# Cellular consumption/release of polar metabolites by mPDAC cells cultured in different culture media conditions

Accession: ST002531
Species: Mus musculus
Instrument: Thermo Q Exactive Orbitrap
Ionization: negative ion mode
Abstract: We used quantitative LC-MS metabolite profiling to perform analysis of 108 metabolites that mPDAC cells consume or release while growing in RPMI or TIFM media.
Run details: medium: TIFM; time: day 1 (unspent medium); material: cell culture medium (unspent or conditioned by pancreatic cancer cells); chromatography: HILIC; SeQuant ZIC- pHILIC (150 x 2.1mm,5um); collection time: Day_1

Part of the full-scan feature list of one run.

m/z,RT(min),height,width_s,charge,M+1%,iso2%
284.270,9.70,2.2e4,14,-,-,-
138.040,9.70,2.1e4,12,-,-,-
105.039,9.72,1.8e5,25,-,-,-
141.018,9.72,1.2e5,13,-,-,-
360.014,9.72,8.5e4,14,-,-,-
166.064,9.72,4.0e4,15,-,-,-
238.130,9.72,3.9e4,27,-,-,-
367.030,9.72,3.7e4,15,-,-,-
159.545,9.72,3.5e4,11,-,-,-
232.927,9.72,3.0e4,19,-,-,-
876.379,9.72,2.5e4,7,-,-,-
288.078,9.74,1.2e5,11,-,-,-
277.061,9.74,5.5e4,6,-,-,-
264.075,9.74,5.0e4,26,-,-,-
173.047,9.74,4.9e4,19,-,-,-
526.123,9.74,4.7e4,6,-,-,-
347.110,9.74,4.5e4,6,-,-,-
94.972,9.74,4.1e4,15,-,-,-
187.063,9.74,2.7e4,35,-,-,-
90.031,9.74,2.4e4,29,-,-,-
85.192,9.74,2.3e4,21,-,-,-
87.009,9.76,1.6e5,26,-,-,-
319.030,9.76,1.0e5,12,-,-,-
382.051,9.76,5.9e4,13,-,-,-
211.075,9.76,3.8e4,31,-,-,-
206.012,9.76,3.6e4,7,-,-,-
115.982,9.76,3.0e4,13,-,-,-
261.046,9.76,2.7e4,12,-,-,-
506.351,9.76,2.4e4,33,-,-,-
94.328,9.76,2.2e4,9,-,-,-
98.794,9.76,2.1e4,8,-,-,-
167.045,9.78,1.4e5,9,-,-,-
356.093,9.78,1.1e5,11,-,-,-
336.165,9.78,8.2e4,8,-,-,-
115.004,9.78,5.6e4,13,-,-,-
278.984,9.78,3.1e4,14,-,-,-
172.062,9.78,2.6e4,11,-,-,-
301.901,9.78,2.2e4,14,-,-,-
85.206,9.78,2.0e4,8,-,-,-
292.061,9.80,1.6e5,7,-,-,-
423.939,9.80,9.5e4,12,-,-,-
147.067,9.80,7.8e4,7,-,-,-
286.063,9.80,6.4e4,14,-,-,-
114.057,9.80,3.4e4,34,-,-,-
104.004,9.80,3.3e4,25,-,-,-
135.046,9.80,3.1e4,21,-,-,-
145.045,9.80,2.9e4,8,-,-,-
145.057,9.82,1.3e5,13,-,-,-
146.060,9.82,1.1e5,15,-,-,-
124.019,9.82,5.8e4,8,-,-,-
135.032,9.82,5.2e4,17,-,-,-
151.077,9.82,4.0e4,9,-,-,-
486.026,9.82,3.7e4,7,-,-,-
273.002,9.82,3.5e4,15,-,-,-
159.429,9.82,3.3e4,34,-,-,-
91.031,9.82,3.0e4,15,-,-,-
543.020,9.82,2.8e4,11,-,-,-
98.828,9.82,2.2e4,11,-,-,-
128.011,9.84,8.8e4,8,-,-,-
313.096,9.84,7.6e4,20,-,-,-
123.993,9.84,7.1e4,8,-,-,-
123.990,9.84,6.5e4,6,-,-,-
396.022,9.84,5.1e4,14,-,-,-
297.078,9.84,4.6e4,7,-,-,-
418.004,9.84,4.5e4,13,-,-,-
334.967,9.84,4.5e4,7,-,-,-
107.226,9.84,4.3e4,6,-,-,-
662.395,9.84,4.0e4,25,-,-,-
109.042,9.84,3.8e4,12,-,-,-
668.653,9.84,3.6e4,5,-,-,-
159.492,9.84,3.5e4,6,-,-,-
85.209,9.84,2.7e4,14,-,-,-
136.864,9.84,2.5e4,25,-,-,-
181.040,9.84,2.5e4,6,-,-,-
122.026,9.84,2.4e4,22,-,-,-
123.979,9.84,2.3e4,14,-,-,-
287.176,9.84,2.3e4,7,-,-,-
506.358,9.84,2.1e4,8,-,-,-
81.197,9.84,2.0e4,18,-,-,-
683.181,9.86,1.3e5,15,-,-,-
108.013,9.86,1.2e5,11,-,-,-
521.037,9.86,8.4e4,17,-,-,-
192.020,9.86,5.9e4,15,-,-,-
374.040,9.86,4.4e4,12,-,-,-
201.073,9.86,4.3e4,11,-,-,-
98.026,9.86,4.2e4,67,-,-,-
553.711,9.86,3.9e4,7,-,-,-
408.048,9.86,3.8e4,8,-,-,-
399.026,9.86,3.2e4,21,-,-,-
555.108,9.86,2.8e4,12,-,-,-
586.760,9.86,2.8e4,16,-,-,-
309.091,9.86,2.7e4,12,-,-,-
224.235,9.86,2.3e4,7,-,-,-
149.076,9.88,1.9e5,12,-,-,-
275.096,9.88,1.4e5,11,-,-,-
132.069,9.88,1.3e5,13,-,-,-
127.018,9.88,5.2e4,17,-,-,-
121.030,9.88,3.7e4,24,-,-,-
159.432,9.88,3.6e4,9,-,-,-
152.084,9.88,3.3e4,9,-,-,-
